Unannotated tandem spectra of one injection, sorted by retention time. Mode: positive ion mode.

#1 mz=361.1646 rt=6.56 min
s [over 50%] at m/z 361.1629, 255.1118, 297.1198.
m [10 to 50%] at m/z 329.1425, 255.1395, 283.1332, 171.1167, 107.0859, 241.1216, 213.1274, 157.1013, 269.1195, 119.0857, 173.0961, 269.1545, 121.0649, 199.1119, 283.1700, 109.0655, 315.1591, 81.0705, 227.1146, 227.1097, 227.1438, 343.1530, 213.0926, 74.0970, 133.1016.

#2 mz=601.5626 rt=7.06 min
s [over 50%] at m/z 240.2322.
m [10 to 50%] at m/z 301.2861, 74.0970.
w [up to 10%] at m/z 135.0810, 68.9887, 99.0448, 93.0709, 95.0493, 252.8662, 512.2507, 552.6858, 105.9200, 57.0704.

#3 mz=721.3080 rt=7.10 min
s [over 50%] at m/z 285.1233.
m [10 to 50%] at m/z 267.1122, 241.0972, 339.0974, 413.1339, 241.1334, 353.1124.
w [up to 10%] at m/z 239.1183, 194.0816, 254.1049, 452.2176, 267.0774, 212.1086, 226.1094, 220.0602, 307.0710, 340.1064, 206.0451, 188.0341, 313.1174, 387.1545, 284.1160, 399.1176, 257.1293, 271.1068.

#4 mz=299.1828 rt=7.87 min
s [over 50%] at m/z 299.1842.
m [10 to 50%] at m/z 197.1324, 239.1429, 143.0858, 183.1180, 169.1006, 211.1116, 95.0856, 107.0858, 211.1478, 161.0959, 239.1060, 147.1168, 281.1523.
w [up to 10%] at m/z 119.0855, 253.1587, 133.1011, 171.1174, 105.0698, 147.0799, 145.1015, 225.1267, 197.0963, 129.0699, 225.1638, 155.0849, 181.1022, 157.1010.

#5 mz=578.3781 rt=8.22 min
s [over 50%] at m/z 377.2408, 578.3776.
m [10 to 50%] at m/z 74.0970.
w [up to 10%] at m/z 224.1250, 57.0703.

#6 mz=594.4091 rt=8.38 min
s [over 50%] at m/z 74.0970, 594.4104.
m [10 to 50%] at m/z 377.2411, 393.2704, 220.8757.
w [up to 10%] at m/z 57.0706, 562.3830, 205.2041, 417.0478, 99.0452, 142.1800, 410.9507, 99.9888, 70.8977, 381.3184.

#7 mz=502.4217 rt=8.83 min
s [over 50%] at m/z 74.0970.
m [10 to 50%] at m/z 217.0951, 168.1382, 57.0706, 185.1650.
w [up to 10%] at m/z 151.0747, 397.3037, 173.0965, 119.0860, 303.3148, 173.0441, 303.3489, 389.7663, 477.2044, 422.9477, 90.9949.

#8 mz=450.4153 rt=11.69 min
s [over 50%] at m/z 74.0971.
m [10 to 50%] at m/z 217.1553, 217.1298.
w [up to 10%] at m/z 57.0707, 303.3373, 220.2584, 391.7663, 361.3302, 213.0194, 79.1123.

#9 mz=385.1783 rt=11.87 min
s [over 50%] at m/z 385.1802.
m [10 to 50%] at m/z 74.0969, 218.0719.
w [up to 10%] at m/z 303.3306.

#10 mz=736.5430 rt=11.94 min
s [over 50%] at m/z 74.0970.
m [10 to 50%] at m/z 57.0706, 217.0753.
w [up to 10%] at m/z 495.2632, 439.2039, 551.3265, 736.5398, 607.3892, 217.0497, 303.3400, 383.1404, 576.6917, 425.1297, 91.9047.

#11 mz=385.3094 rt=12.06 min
s [over 50%] at m/z 74.0970.
w [up to 10%] at m/z 57.0707, 153.0530.

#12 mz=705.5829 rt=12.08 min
s [over 50%] at m/z 705.5823.
m [10 to 50%] at m/z 74.0970, 371.1634, 357.1460.
w [up to 10%] at m/z 130.0319, 140.0470, 76.8990, 83.9488.

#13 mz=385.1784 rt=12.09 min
s [over 50%] at m/z 74.0970, 385.1811.
w [up to 10%] at m/z 57.0705, 221.1877.

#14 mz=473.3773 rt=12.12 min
s [over 50%] at m/z 74.0971.
m [10 to 50%] at m/z 303.3351.
w [up to 10%] at m/z 57.0706, 63.0075.

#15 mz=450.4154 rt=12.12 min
s [over 50%] at m/z 74.0970.
m [10 to 50%] at m/z 216.9112, 57.0705.
w [up to 10%] at m/z 303.3119, 303.3457, 72.1002.

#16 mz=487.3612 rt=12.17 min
s [over 50%] at m/z 487.3612.
m [10 to 50%] at m/z 74.0971.
w [up to 10%] at m/z 303.3432, 303.3091, 214.8083, 65.9846.

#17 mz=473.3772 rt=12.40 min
s [over 50%] at m/z 74.0971.
m [10 to 50%] at m/z 218.0216, 218.0463.
w [up to 10%] at m/z 458.1284, 303.3439, 304.7651, 209.1145, 308.3221, 120.0127, 270.2646, 234.0859, 231.9466, 217.2073.

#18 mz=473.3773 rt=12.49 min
s [over 50%] at m/z 74.0970.
m [10 to 50%] at m/z 216.8997, 303.3231, 142.9390.

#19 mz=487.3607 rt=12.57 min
s [over 50%] at m/z 487.3609.
m [10 to 50%] at m/z 74.0970, 218.4865.
w [up to 10%] at m/z 218.4606, 303.3172, 115.5802, 159.2276, 85.4838, 179.6736, 134.5695, 51.6411, 75.7842, 66.3070, 85.5722.

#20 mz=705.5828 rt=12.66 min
s [over 50%] at m/z 705.5834.
m [10 to 50%] at m/z 74.0974, 357.1465.
w [up to 10%] at m/z 303.3225, 129.9880, 371.1676, 233.2318, 316.2335, 509.9970, 350.2842, 572.3411, 241.0302.

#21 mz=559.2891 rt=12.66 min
s [over 50%] at m/z 559.2891.
m [10 to 50%] at m/z 142.9384, 439.3390.
w [up to 10%] at m/z 498.4486, 241.2989.

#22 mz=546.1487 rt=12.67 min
s [over 50%] at m/z 371.1624.
w [up to 10%] at m/z 129.9876, 412.1897, 74.0970.

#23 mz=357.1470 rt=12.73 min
s [over 50%] at m/z 357.1469.
m [10 to 50%] at m/z 303.3284.
w [up to 10%] at m/z 260.0825, 103.8513, 159.8321.

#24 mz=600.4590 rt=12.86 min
s [over 50%] at m/z 600.4606.
m [10 to 50%] at m/z 89.0599, 348.2504.
w [up to 10%] at m/z 133.0850, 63.0589, 160.1343, 256.8708.

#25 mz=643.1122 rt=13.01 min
s [over 50%] at m/z 371.1626.
m [10 to 50%] at m/z 216.8587, 439.1540, 90.9771.
w [up to 10%] at m/z 74.0969, 303.3401, 158.9635.

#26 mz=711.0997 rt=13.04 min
s [over 50%] at m/z 371.1625.
m [10 to 50%] at m/z 439.1515.
w [up to 10%] at m/z 90.9773, 412.1864, 137.0275, 273.2973, 437.1738.

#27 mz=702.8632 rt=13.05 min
s [over 50%] at m/z 226.9516, 90.9772, 158.9642.
m [10 to 50%] at m/z 217.2056.
w [up to 10%] at m/z 362.9254, 226.9759, 371.1646, 355.0809, 106.9969, 204.0619, 550.2885, 223.8638, 117.0990, 178.8899.

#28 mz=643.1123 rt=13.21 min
s [over 50%] at m/z 371.1624.
m [10 to 50%] at m/z 575.2314, 439.1485, 90.9771.
w [up to 10%] at m/z 74.0969, 303.3136, 158.9634, 420.5033, 218.8817, 372.6829, 634.8187, 82.0198, 200.0962, 212.0179.

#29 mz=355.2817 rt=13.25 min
s [over 50%] at m/z 355.2826.
m [10 to 50%] at m/z 142.9388.
w [up to 10%] at m/z 289.1493, 103.9045, 351.3093, 252.1853, 141.0310.

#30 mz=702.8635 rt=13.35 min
s [over 50%] at m/z 226.9517, 90.9772, 158.9643.
w [up to 10%] at m/z 226.9261, 362.9234, 294.9384, 71.0860, 89.0603, 542.6921, 637.4664, 529.3834, 218.9263, 335.9896.

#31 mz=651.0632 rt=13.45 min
s [over 50%] at m/z 311.1262.
m [10 to 50%] at m/z 379.1145, 90.9771, 142.9385.
w [up to 10%] at m/z 216.8228, 158.9643, 74.0971, 447.1016, 303.3321, 226.9511, 352.1533.

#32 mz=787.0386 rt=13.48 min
s [over 50%] at m/z 311.1261.
m [10 to 50%] at m/z 379.1136, 90.9771, 447.1017, 158.9637, 217.8781, 226.9514.
w [up to 10%] at m/z 142.9388, 303.3342, 158.9781, 130.8365, 74.0972, 96.1026, 718.2692, 204.0882, 153.9306.

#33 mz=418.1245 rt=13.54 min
s [over 50%] at m/z 311.1264, 142.9386.
m [10 to 50%] at m/z 62.9824, 129.9877.
w [up to 10%] at m/z 352.1534, 303.3207, 85.9982, 74.0970.

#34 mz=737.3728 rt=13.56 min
s [over 50%] at m/z 737.3732.
m [10 to 50%] at m/z 617.4229, 311.1259.
w [up to 10%] at m/z 74.0971, 313.1234, 142.9391, 312.1307, 601.2559, 144.9343, 81.9281, 573.4028, 287.1452, 120.9683, 278.9164, 112.0132, 334.8606.

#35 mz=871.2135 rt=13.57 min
s [over 50%] at m/z 311.1260.
m [10 to 50%] at m/z 599.2648, 142.9386.
w [up to 10%] at m/z 379.1133, 90.9769, 352.1507, 305.1862, 74.0970, 271.8280, 841.7299, 61.0460.

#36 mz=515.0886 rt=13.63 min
s [over 50%] at m/z 311.1262.
m [10 to 50%] at m/z 142.9385, 216.9822, 90.9771.
w [up to 10%] at m/z 379.1141, 303.3414, 352.1531, 303.3076, 318.7419, 84.9604, 138.9831, 303.2133, 118.0872, 50.0549.

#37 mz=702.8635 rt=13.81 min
s [over 50%] at m/z 226.9515, 90.9771, 158.9641.
m [10 to 50%] at m/z 216.8879.
w [up to 10%] at m/z 355.1510, 303.3245, 371.1619, 362.9267, 148.0182, 129.9877, 651.3212, 272.1558, 402.7714.

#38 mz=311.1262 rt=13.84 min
s [over 50%] at m/z 142.9386.
m [10 to 50%] at m/z 311.1258, 217.7506.
w [up to 10%] at m/z 51.9857, 286.7886.

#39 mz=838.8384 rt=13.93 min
s [over 50%] at m/z 226.9514, 158.9642.
m [10 to 50%] at m/z 90.9771, 362.9258.
w [up to 10%] at m/z 303.3200, 226.9761, 294.9394, 183.0741, 67.9032, 421.4969, 109.1487, 306.9026.

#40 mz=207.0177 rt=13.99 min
s [over 50%] at m/z 115.9643.
m [10 to 50%] at m/z 133.9747, 184.0016.
w [up to 10%] at m/z 156.9908, 116.9722, 165.9911, 142.9751, 207.0169.

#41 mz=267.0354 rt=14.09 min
s [over 50%] at m/z 91.0580, 73.0473.
m [10 to 50%] at m/z 229.0008, 252.9826, 265.0208, 267.0323, 60.9367, 119.0865, 155.0128, 225.0435.

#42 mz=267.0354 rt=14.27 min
s [over 50%] at m/z 73.0474, 91.0578.
m [10 to 50%] at m/z 229.0014, 252.9836, 265.0197, 267.0350, 227.0227.
w [up to 10%] at m/z 251.0046, 225.0433, 247.0114, 211.0274, 114.0742, 248.9908, 240.9475, 75.0271, 223.0268, 59.0323, 192.9838.

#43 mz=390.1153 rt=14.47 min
s [over 50%] at m/z 283.0304, 285.0461.
w [up to 10%] at m/z 285.0105, 267.0007, 269.0114, 301.0394, 244.0428.

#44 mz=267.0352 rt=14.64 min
s [over 50%] at m/z 73.0474, 91.0579.
m [10 to 50%] at m/z 229.0018, 252.9835, 265.0193, 267.0353.
w [up to 10%] at m/z 227.0226, 251.0051, 247.0118, 211.0281, 225.0435, 114.0742, 240.9479, 61.0115, 192.9830, 248.9902, 210.9918, 250.9679.

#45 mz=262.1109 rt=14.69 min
s [over 50%] at m/z 239.0951, 91.0578, 73.0474.
m [10 to 50%] at m/z 221.0856.

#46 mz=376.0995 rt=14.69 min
s [over 50%] at m/z 269.0146.
m [10 to 50%] at m/z 285.0089, 271.0312, 224.3778.
w [up to 10%] at m/z 183.4006, 130.7301, 85.3327, 53.0864.

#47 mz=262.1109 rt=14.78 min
s [over 50%] at m/z 239.0950.
m [10 to 50%] at m/z 73.0474, 91.0580.
w [up to 10%] at m/z 221.0845, 235.1231.

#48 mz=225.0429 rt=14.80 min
s [over 50%] at m/z 225.0428.
w [up to 10%] at m/z 219.8028, 123.0793.

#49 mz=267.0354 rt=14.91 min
s [over 50%] at m/z 73.0474, 91.0579.
m [10 to 50%] at m/z 229.0016, 252.9833, 267.0354, 265.0201, 227.0222.
w [up to 10%] at m/z 251.0051, 247.0117, 211.0264, 225.0434, 248.9896, 114.0745, 192.9829, 75.0272, 240.9466, 210.9915, 250.9679, 254.9613, 59.0325, 209.0126, 223.0269.

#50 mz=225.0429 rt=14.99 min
s [over 50%] at m/z 225.0426.
w [up to 10%] at m/z 222.0984, 93.0545, 211.0082, 101.0630, 137.1420.

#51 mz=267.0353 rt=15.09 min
s [over 50%] at m/z 73.0474, 91.0579.
m [10 to 50%] at m/z 229.0017, 252.9834, 265.0196, 267.0352, 227.0229.
w [up to 10%] at m/z 251.0042, 211.0261, 248.9881, 247.0124, 225.0426, 61.0111, 250.9701, 114.0735, 240.9456, 75.0269, 192.9823.

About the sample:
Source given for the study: environmental samples
Instrument: Q Exactive HF
Preparation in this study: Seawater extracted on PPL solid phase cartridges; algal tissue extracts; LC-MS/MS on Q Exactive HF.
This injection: extract: PPL solid phase extraction; material: seawater dissolved organic matter; setting: kelp forest site 1; water position: Benthos
Dataset: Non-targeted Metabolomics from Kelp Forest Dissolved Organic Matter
